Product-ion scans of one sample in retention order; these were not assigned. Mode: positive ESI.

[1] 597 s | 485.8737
125.0604 : 372, 247.2014 : 378, 305.1626 : 410, 317.0878 : 378, 329.6934 : 422, 336.2606 : 428, 351.2030 : 546, 351.8546 : 403, 402.3118 : 441, 477.8519 : 441, 481.2614 : 869, 483.2666 : 590, 483.3701 : 999, 484.3713 : 484

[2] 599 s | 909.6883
146.9832 : 588, 184.0724 : 504, 287.2734 : 448, 305.9846 : 504, 356.2640 : 626, 357.0004 : 654, 485.2977 : 514, 566.9330 : 448, 613.8574 : 476, 661.5622 : 486, 757.5605 : 458, 769.6221 : 514, 800.7894 : 579, 906.6874 : 999

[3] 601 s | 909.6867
226.9462 : 777, 352.7096 : 644, 352.9001 : 555, 358.0803 : 577, 413.1499 : 622, 541.8134 : 599, 577.5270 : 599, 619.4355 : 688, 743.0167 : 633, 748.4822 : 588, 773.0374 : 577, 841.4976 : 566, 906.5496 : 999, 906.7473 : 677

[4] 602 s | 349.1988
129.1582 : 666, 156.0207 : 701, 170.9540 : 999, 279.2346 : 754, 287.1186 : 666, 332.0202 : 771, 347.1310 : 754, 347.1684 : 456

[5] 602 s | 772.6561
95.0066 : 43, 139.1715 : 49, 158.9661 : 60, 184.0722 : 999, 185.0749 : 105, 200.1735 : 40, 309.9951 : 40, 337.2684 : 73, 430.9157 : 73, 498.8987 : 68, 742.5696 : 42, 768.5897 : 57, 769.4576 : 42, 770.6017 : 47

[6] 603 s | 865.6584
146.9776 : 401, 150.0480 : 345, 173.0737 : 327, 175.9850 : 333, 179.1769 : 345, 184.0693 : 395, 226.9548 : 999, 232.0937 : 376, 253.0348 : 370, 327.9439 : 320, 488.2260 : 320, 517.1724 : 339, 744.8458 : 358, 863.5074 : 487

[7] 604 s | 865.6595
133.0856 : 999, 146.9785 : 792, 181.0271 : 547, 184.0764 : 509, 275.0054 : 528, 280.9994 : 509, 325.0750 : 528, 566.7442 : 603, 591.5095 : 575, 608.3107 : 500, 674.7638 : 556, 861.6713 : 547, 862.5352 : 509, 862.6672 : 632

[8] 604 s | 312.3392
97.0987 : 796, 108.9535 : 796, 119.0668 : 579, 135.0436 : 941, 153.0333 : 608, 194.7778 : 985, 209.1870 : 564, 218.1258 : 564, 224.0479 : 955, 225.1481 : 796, 242.9307 : 666, 244.9917 : 854, 279.0286 : 564, 310.1462 : 999

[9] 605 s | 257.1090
107.0308 : 519, 109.1010 : 584, 123.1213 : 622, 133.0832 : 509, 155.0953 : 613, 155.9860 : 528, 167.0873 : 519, 174.8571 : 519, 190.0012 : 613, 217.1546 : 519, 224.0300 : 556, 239.1440 : 999, 240.1547 : 528, 248.2128 : 547

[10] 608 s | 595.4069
197.9699 : 690, 238.0569 : 619, 277.1045 : 703, 287.0952 : 816, 362.9193 : 999, 367.8059 : 619, 376.2131 : 718, 393.3125 : 929, 524.2908 : 859, 525.2861 : 788, 577.2214 : 732, 578.3691 : 619, 592.3901 : 675, 593.4175 : 690

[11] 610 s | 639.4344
111.0189 : 526, 201.1116 : 666, 211.1712 : 752, 226.9875 : 687, 270.2879 : 558, 283.2577 : 666, 301.0786 : 601, 301.1399 : 537, 413.2656 : 601, 465.3895 : 612, 482.8596 : 601, 514.6096 : 558, 637.3323 : 999, 637.4055 : 816

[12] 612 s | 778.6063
124.9980 : 323, 146.9812 : 545, 184.0705 : 923, 267.2709 : 298, 339.2925 : 363, 341.3872 : 277, 393.2951 : 651, 413.2681 : 999, 413.3040 : 464, 441.2905 : 398, 578.5153 : 308, 599.4977 : 459, 742.5676 : 287, 755.9846 : 287

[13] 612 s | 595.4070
129.9983 : 771, 216.1146 : 670, 220.9436 : 632, 282.2311 : 632, 286.2258 : 746, 324.8668 : 784, 381.9532 : 771, 422.9979 : 607, 444.9201 : 746, 451.2243 : 620, 460.9283 : 695, 504.3310 : 607, 525.2884 : 859, 526.2966 : 999

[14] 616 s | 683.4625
134.0931 : 458, 150.9781 : 524, 158.9672 : 426, 186.0894 : 410, 198.9821 : 549, 217.0785 : 442, 226.9470 : 999, 252.8707 : 434, 280.2534 : 418, 324.2655 : 541, 346.1947 : 418, 362.9276 : 450, 381.3325 : 418, 437.8493 : 450

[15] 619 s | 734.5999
98.9858 : 63, 117.0952 : 60, 120.8405 : 60, 133.0861 : 57, 166.0628 : 61, 184.0732 : 999, 185.0807 : 83, 226.9500 : 59, 229.1358 : 60, 309.1094 : 59, 397.2876 : 56, 401.2151 : 99, 731.5933 : 95, 732.5651 : 75

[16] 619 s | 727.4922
177.1269 : 604, 184.0720 : 999, 221.2100 : 627, 244.1330 : 569, 362.9305 : 616, 393.3000 : 987, 394.2954 : 976, 402.0325 : 813, 621.3732 : 709, 655.4314 : 593, 657.6030 : 627, 661.6088 : 639, 683.2165 : 569, 685.4411 : 593

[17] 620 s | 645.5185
184.9806 : 741, 226.9487 : 651, 285.1499 : 595, 299.2760 : 640, 375.9467 : 999, 379.7016 : 662, 442.8596 : 606, 473.9006 : 673, 516.4620 : 595, 529.0114 : 673, 580.8019 : 662, 600.7665 : 595, 630.6016 : 595, 642.3508 : 662

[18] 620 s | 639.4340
177.1136 : 729, 247.2013 : 611, 257.1590 : 646, 272.0900 : 670, 283.2611 : 646, 304.2665 : 623, 354.2169 : 634, 466.8416 : 670, 499.9177 : 611, 504.3267 : 811, 573.8420 : 611, 623.5072 : 776, 637.3326 : 741, 637.4064 : 999

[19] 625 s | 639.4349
123.1167 : 999, 217.1042 : 827, 237.2285 : 796, 280.2592 : 827, 296.2924 : 843, 345.2244 : 952, 362.9453 : 874, 370.8871 : 858, 375.8576 : 874, 423.3210 : 780, 427.3172 : 858, 458.9440 : 827, 569.3086 : 874, 636.3344 : 796

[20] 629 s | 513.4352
158.9568 : 382, 189.0754 : 390, 303.1018 : 431, 308.8997 : 414, 313.1451 : 439, 318.3062 : 390, 337.1259 : 414, 339.1710 : 447, 352.3101 : 479, 440.7549 : 528, 451.8420 : 422, 471.8027 : 414, 511.3584 : 999, 511.4333 : 414

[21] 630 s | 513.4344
139.0729 : 428, 210.1146 : 420, 253.2658 : 468, 303.8296 : 468, 327.1949 : 730, 333.1124 : 436, 378.0909 : 397, 387.1815 : 579, 423.4526 : 436, 449.2238 : 468, 466.4294 : 412, 474.5811 : 452, 510.4710 : 404, 511.3561 : 999

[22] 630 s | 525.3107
134.0974 : 770, 151.1075 : 599, 184.8875 : 699, 187.1136 : 742, 203.1143 : 856, 232.1301 : 813, 243.0587 : 799, 277.0052 : 756, 320.8634 : 828, 379.2213 : 585, 481.2397 : 628, 522.3157 : 713, 522.6613 : 999, 523.2664 : 842

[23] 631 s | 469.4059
116.0562 : 283, 128.1474 : 262, 171.1377 : 252, 172.0510 : 247, 197.1088 : 283, 226.9567 : 500, 265.9602 : 999, 388.9845 : 257, 427.2820 : 439, 429.3561 : 257, 466.2598 : 298, 466.7947 : 369, 467.2490 : 505, 467.3021 : 338

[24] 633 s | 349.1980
190.9458 : 521, 277.0350 : 619, 345.3058 : 507, 347.1289 : 816, 347.1670 : 999, 347.2524 : 422

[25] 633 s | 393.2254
135.1223 : 972, 149.0211 : 712, 149.9651 : 767, 206.1767 : 931, 221.0238 : 561, 272.0115 : 972, 275.9400 : 999, 317.2246 : 835, 327.2238 : 794, 331.3320 : 657, 347.3092 : 643, 348.3705 : 808, 353.2668 : 712, 383.0587 : 575

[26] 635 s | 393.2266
111.1176 : 617, 185.1188 : 808, 223.1317 : 573, 307.9703 : 764, 318.9952 : 734, 347.2536 : 558, 349.1953 : 617, 350.1960 : 661, 354.1947 : 558, 362.2072 : 999, 377.3176 : 558, 377.3485 : 940, 390.6853 : 720, 391.1835 : 646

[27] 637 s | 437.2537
129.9825 : 770, 208.9367 : 852, 227.2005 : 737, 231.1036 : 786, 321.8618 : 802, 351.1011 : 835, 352.9264 : 966, 368.9666 : 720, 372.8825 : 786, 413.2309 : 819, 413.7771 : 966, 434.3294 : 999, 434.3626 : 999, 435.2578 : 753

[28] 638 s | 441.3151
170.9903 : 565, 173.0831 : 532, 205.1322 : 674, 236.9804 : 554, 306.8920 : 521, 308.9587 : 674, 315.1534 : 901, 353.2513 : 619, 372.1602 : 587, 426.1091 : 630, 438.2477 : 858, 439.2375 : 630, 439.2691 : 999, 439.3250 : 608

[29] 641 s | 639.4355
215.1015 : 671, 268.2613 : 671, 277.0486 : 698, 284.2676 : 698, 341.3036 : 698, 366.4227 : 821, 441.2987 : 684, 483.3157 : 849, 556.1950 : 698, 569.3148 : 986, 570.3267 : 999, 604.3975 : 726, 636.4617 : 739, 637.0993 : 698

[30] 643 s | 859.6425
120.0372 : 23, 193.1903 : 23, 226.9527 : 67, 237.0606 : 25, 283.7545 : 22, 315.1531 : 38, 437.3287 : 27, 441.1898 : 23, 441.2965 : 999, 441.4030 : 22, 442.3002 : 396, 443.3017 : 47, 444.3085 : 41, 735.5276 : 53

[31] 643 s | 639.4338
96.0781 : 632, 133.0858 : 712, 226.9582 : 747, 274.2211 : 689, 315.1306 : 597, 419.2305 : 632, 433.9196 : 701, 440.1833 : 597, 472.1784 : 574, 569.3047 : 999, 570.3144 : 597, 619.6276 : 827, 637.3928 : 839, 637.4373 : 827

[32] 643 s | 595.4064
142.0639 : 662, 146.9787 : 649, 173.0772 : 749, 227.9572 : 637, 242.1727 : 899, 314.1601 : 724, 321.8658 : 624, 391.9056 : 999, 402.8233 : 637, 458.2720 : 637, 526.3159 : 674, 565.9636 : 624, 593.2983 : 611, 593.3878 : 936

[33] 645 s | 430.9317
100.0615 : 59, 107.0802 : 69, 133.0856 : 67, 158.9673 : 90, 163.1087 : 57, 226.9505 : 999, 227.9498 : 62, 229.1871 : 59, 311.2848 : 57, 359.1655 : 59, 362.9233 : 92, 415.2529 : 86, 429.1813 : 87, 429.3150 : 323

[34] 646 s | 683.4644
128.1585 : 623, 226.9494 : 977, 276.1514 : 601, 288.9318 : 558, 298.2857 : 548, 485.8769 : 537, 598.3418 : 644, 605.9282 : 548, 617.3628 : 580, 635.3568 : 633, 649.7698 : 633, 680.4343 : 569, 681.3885 : 999, 681.9214 : 580

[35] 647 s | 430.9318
158.9618 : 136, 226.9511 : 999, 259.0738 : 73, 294.9464 : 159, 345.2212 : 93, 360.7925 : 78, 363.1710 : 81, 364.1598 : 90, 365.1399 : 80, 415.2487 : 143, 428.2067 : 73, 428.5031 : 96, 429.2390 : 85, 429.3192 : 361

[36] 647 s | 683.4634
260.1091 : 726, 265.2650 : 742, 270.9166 : 726, 343.9803 : 908, 355.1276 : 802, 362.9345 : 711, 375.9315 : 787, 405.1502 : 757, 434.3794 : 726, 475.3832 : 802, 549.8968 : 999, 615.2886 : 893, 615.3458 : 757, 639.8331 : 726

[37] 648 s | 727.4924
184.0840 : 999, 209.0464 : 614, 226.9491 : 614, 269.1842 : 645, 306.8928 : 760, 309.2219 : 791, 392.2957 : 718, 400.1725 : 645, 427.2814 : 625, 441.2944 : 625, 460.2803 : 614, 651.4455 : 656, 685.4319 : 958, 725.6318 : 823

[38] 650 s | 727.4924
109.1033 : 495, 158.9672 : 478, 184.0688 : 539, 229.2779 : 663, 312.2626 : 478, 313.2759 : 478, 334.2979 : 486, 509.2725 : 531, 528.0980 : 478, 657.3801 : 999, 663.5718 : 548, 724.5366 : 548, 725.5283 : 610, 725.6805 : 663

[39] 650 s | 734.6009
131.9111 : 124, 184.0732 : 999, 185.0795 : 363, 196.0575 : 124, 226.9462 : 211, 256.3149 : 133, 321.2383 : 129, 354.9071 : 149, 357.2647 : 129, 519.3745 : 124, 573.4146 : 138, 665.9211 : 122, 669.5408 : 154, 670.5605 : 177

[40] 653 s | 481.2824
141.1641 : 92, 189.0125 : 92, 197.9727 : 98, 265.9717 : 104, 284.1061 : 121, 293.0927 : 105, 339.9114 : 105, 343.2169 : 104, 347.1571 : 92, 391.2634 : 88, 441.2952 : 999, 442.3018 : 284, 479.2192 : 125, 479.3376 : 104

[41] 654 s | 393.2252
119.0842 : 908, 149.0239 : 999, 167.0307 : 863, 184.1158 : 833, 189.0890 : 802, 202.0722 : 999, 229.0154 : 863, 254.0769 : 772, 323.1588 : 863, 324.2648 : 802, 327.2163 : 787, 331.7303 : 787, 373.3551 : 848, 388.4586 : 969

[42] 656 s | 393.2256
138.0590 : 745, 150.9340 : 920, 158.9648 : 777, 236.1027 : 856, 264.3166 : 872, 265.1453 : 856, 279.1020 : 824, 287.8375 : 729, 294.2863 : 999, 375.2339 : 745, 390.1942 : 745, 390.3317 : 777, 390.3671 : 729, 391.1971 : 793

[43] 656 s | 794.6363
146.9828 : 221, 184.0732 : 999, 185.0758 : 182, 186.0797 : 180, 187.0893 : 113, 226.9495 : 146, 383.2809 : 161, 437.2288 : 109, 441.2942 : 137, 612.5515 : 150, 784.5923 : 272, 790.6190 : 163, 792.6221 : 145, 793.0128 : 126

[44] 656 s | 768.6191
146.9808 : 274, 158.9621 : 145, 181.1237 : 135, 184.0724 : 999, 226.9518 : 314, 355.2479 : 181, 362.9234 : 137, 395.3461 : 162, 430.9113 : 245, 498.9017 : 320, 566.8893 : 194, 634.8832 : 150, 765.5448 : 141, 766.5597 : 276

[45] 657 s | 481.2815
123.1238 : 186, 125.1053 : 151, 141.0156 : 140, 161.0942 : 140, 173.0785 : 161, 202.9136 : 161, 275.1679 : 156, 281.3271 : 145, 396.2070 : 161, 441.2975 : 999, 442.2991 : 337, 443.3056 : 161, 478.2410 : 148, 479.2463 : 172

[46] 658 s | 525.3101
129.9829 : 318, 252.8708 : 331, 256.9589 : 331, 333.2186 : 350, 336.1813 : 318, 350.9903 : 312, 352.2587 : 312, 453.1720 : 337, 455.2666 : 344, 455.3141 : 999, 500.7336 : 452, 523.2388 : 490, 523.2969 : 547, 523.5909 : 598

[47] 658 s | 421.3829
127.1487 : 457, 149.0233 : 766, 153.0585 : 414, 177.0455 : 262, 221.1487 : 281, 226.9514 : 504, 247.1272 : 266, 316.7934 : 262, 341.4144 : 290, 361.2019 : 266, 372.2541 : 271, 418.0021 : 262, 419.2790 : 999, 419.3567 : 266

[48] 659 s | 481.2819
167.0134 : 237, 248.2105 : 250, 253.0894 : 205, 266.9274 : 209, 290.1854 : 213, 405.1715 : 229, 427.2453 : 229, 440.3304 : 209, 441.3032 : 999, 442.3083 : 303, 451.2263 : 205, 477.7779 : 213, 478.3477 : 209, 479.2542 : 369

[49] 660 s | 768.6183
158.9645 : 194, 184.0722 : 999, 226.9484 : 198, 247.2016 : 155, 265.9557 : 201, 409.2992 : 180, 430.9177 : 231, 566.8858 : 210, 634.8729 : 161, 635.8840 : 178, 765.1429 : 164, 765.5378 : 155, 766.5303 : 251, 766.5542 : 321

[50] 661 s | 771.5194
184.0728 : 999, 226.9517 : 520, 339.2949 : 258, 362.9262 : 286, 382.2368 : 224, 409.2987 : 300, 430.9104 : 289, 431.9215 : 293, 498.8991 : 451, 555.0676 : 272, 566.8787 : 475, 639.4761 : 251, 768.5820 : 379, 769.5807 : 255

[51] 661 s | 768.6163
158.9639 : 221, 184.0729 : 918, 226.9525 : 999, 362.9279 : 255, 409.2966 : 251, 410.8718 : 315, 441.2679 : 298, 570.7144 : 276, 634.8733 : 255, 764.6037 : 230, 765.1407 : 259, 765.4948 : 238, 765.5608 : 285, 766.5391 : 264

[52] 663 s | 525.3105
227.2008 : 606, 315.1553 : 584, 319.1341 : 701, 367.1465 : 521, 391.9095 : 828, 455.2277 : 563, 455.3121 : 999, 456.3447 : 542, 458.9281 : 563, 490.3168 : 616, 508.5270 : 584, 522.3116 : 574, 522.5963 : 776, 523.4189 : 616

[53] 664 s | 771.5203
125.9342 : 181, 178.1294 : 178, 184.0736 : 999, 226.9504 : 787, 362.9295 : 241, 413.2314 : 232, 456.3150 : 184, 494.7674 : 222, 498.8989 : 415, 567.8937 : 273, 639.4860 : 247, 768.5832 : 273, 768.6292 : 212, 769.5838 : 235

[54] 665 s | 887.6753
156.0110 : 93, 184.0701 : 73, 226.9455 : 129, 256.9680 : 91, 277.9366 : 73, 359.8563 : 86, 369.3455 : 72, 453.2876 : 82, 455.3122 : 999, 456.3185 : 347, 457.3179 : 200, 816.5206 : 77, 884.5858 : 97, 885.6712 : 85

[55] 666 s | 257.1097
116.8412 : 948, 117.9103 : 999, 159.0646 : 864, 167.0769 : 931, 168.0839 : 880, 169.0913 : 694, 201.9589 : 762, 216.0970 : 948, 225.9606 : 745, 232.1056 : 711, 239.1428 : 813, 255.1524 : 728

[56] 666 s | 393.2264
158.9617 : 701, 173.0752 : 806, 218.1315 : 894, 235.1190 : 719, 239.0276 : 876, 307.1326 : 736, 325.0568 : 824, 347.2161 : 789, 348.0656 : 999, 349.2803 : 824, 352.3694 : 771, 390.1698 : 736, 390.2091 : 789, 391.3221 : 929

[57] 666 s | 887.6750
189.8803 : 106, 217.1043 : 84, 226.9536 : 134, 315.1829 : 81, 329.1732 : 81, 347.1160 : 82, 455.3122 : 999, 456.3152 : 728, 457.2822 : 117, 457.3200 : 261, 816.4149 : 87, 816.5172 : 103, 825.5869 : 98, 885.3293 : 87

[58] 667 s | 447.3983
226.9486 : 431, 243.9404 : 999, 258.1555 : 431, 283.0910 : 471, 369.2878 : 561, 379.1089 : 439, 382.1169 : 414, 382.3114 : 414, 399.2425 : 423, 404.3656 : 447, 408.1269 : 455, 429.2324 : 471, 445.2442 : 463, 445.3894 : 463

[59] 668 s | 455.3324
151.0832 : 721, 266.2934 : 999, 304.9719 : 721, 315.1235 : 749, 317.2142 : 832, 320.0374 : 721, 352.2022 : 777, 388.9337 : 818, 411.2401 : 763, 420.2535 : 777, 426.1634 : 874, 432.0691 : 832, 451.8001 : 749, 453.2148 : 902

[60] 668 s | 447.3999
129.0883 : 627, 170.0865 : 649, 175.0002 : 701, 231.1220 : 585, 256.1841 : 616, 267.3235 : 819, 302.9739 : 638, 360.1393 : 680, 379.1480 : 574, 381.2964 : 999, 382.3002 : 616, 399.2535 : 627, 445.1266 : 563, 445.2423 : 840

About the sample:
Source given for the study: Homo sapiens
Instrument: maXis
Preparation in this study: Samples extracted with ethyl acetate or methanol; analysed by LC-MS/MS on a maXis qTOF instrument.
Clinical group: cystic fibrosis
Extract: ethyl acetate
Study: Lung cysticFibrosis tandemMS
Accession: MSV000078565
